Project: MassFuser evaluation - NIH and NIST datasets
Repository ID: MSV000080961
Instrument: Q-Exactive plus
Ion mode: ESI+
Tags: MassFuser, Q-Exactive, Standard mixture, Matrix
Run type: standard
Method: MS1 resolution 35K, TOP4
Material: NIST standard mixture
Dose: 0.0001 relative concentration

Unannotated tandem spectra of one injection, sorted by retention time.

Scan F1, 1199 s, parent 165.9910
large, >40%: [124.087]
medium, 10-40%: [115.964,125.082,148.087]
small, <10%: [59.061,80.948,81.042,83.061,84.045,84.960,102.956,102.970,107.060,116.972,123.092,125.071,125.972,133.975,149.073,149.082,149.091]

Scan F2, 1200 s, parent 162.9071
large, >40%: [90.977,121.016,139.027]
medium, 10-40%: [64.890,75.986,105.034,107.136,113.964,114.956,115.965,117.980,122.071,122.085,123.079,126.834,135.092,146.071]

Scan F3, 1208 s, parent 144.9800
large, >40%: [121.966]
medium, 10-40%: [62.929,103.956]
small, <10%: [59.061,80.940,85.040,116.972,118.968,122.970,144.982]

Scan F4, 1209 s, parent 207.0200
large, >40%: [115.964]
medium, 10-40%: [133.975,165.114,184.002]
small, <10%: [73.065,80.948,83.061,84.960,116.973,124.087,148.087,149.071,156.990,165.991,166.098,190.098]

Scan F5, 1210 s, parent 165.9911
large, >40%: [124.087]
medium, 10-40%: [115.964,125.071,125.082,148.087]
small, <10%: [59.061,80.948,81.043,83.061,84.045,84.946,84.960,102.957,107.061,116.972,123.092,125.972,133.975,149.073,149.082,149.091]

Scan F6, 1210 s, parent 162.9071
large, >40%: [90.977,121.017,122.071,139.027]
medium, 10-40%: [70.091,105.034,116.972,117.980,121.077,123.079,131.975,136.088,146.072]

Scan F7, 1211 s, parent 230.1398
large, >40%: [230.141]
medium, 10-40%: [90.977,121.973,148.087,162.998,165.963,184.889,189.114]
small, <10%: [58.066,60.092,80.948,107.061,118.950,119.957,120.965,124.087,136.960,143.982,144.989,147.953,149.071,172.086,183.974]

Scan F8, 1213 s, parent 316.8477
large, >40%: [80.948]
medium, 10-40%: [90.976]
small, <10%: [51.954,53.917,54.036,60.894,106.086,162.826,197.113,215.831,226.993,251.221,309.323]

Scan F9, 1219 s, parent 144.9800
large, >40%: [121.966]
medium, 10-40%: [62.930,103.956]
small, <10%: [85.040,116.972,118.967,122.970,144.982]

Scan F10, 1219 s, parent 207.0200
large, >40%: [115.964]
medium, 10-40%: [133.975,165.114,184.001]
small, <10%: [73.065,80.948,83.061,116.972,124.087,138.980,148.087,156.991,165.991,166.098,190.098]

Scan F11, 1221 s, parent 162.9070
large, >40%: [90.977,121.017,122.072,139.027]
medium, 10-40%: [105.034,117.980,119.976]

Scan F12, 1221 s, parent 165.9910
large, >40%: [124.087]
medium, 10-40%: [115.964,125.071,125.082,148.087]
small, <10%: [59.061,80.948,81.042,83.061,84.045,84.960,102.956,107.060,116.972,123.092,125.972,133.975,149.071,149.082]
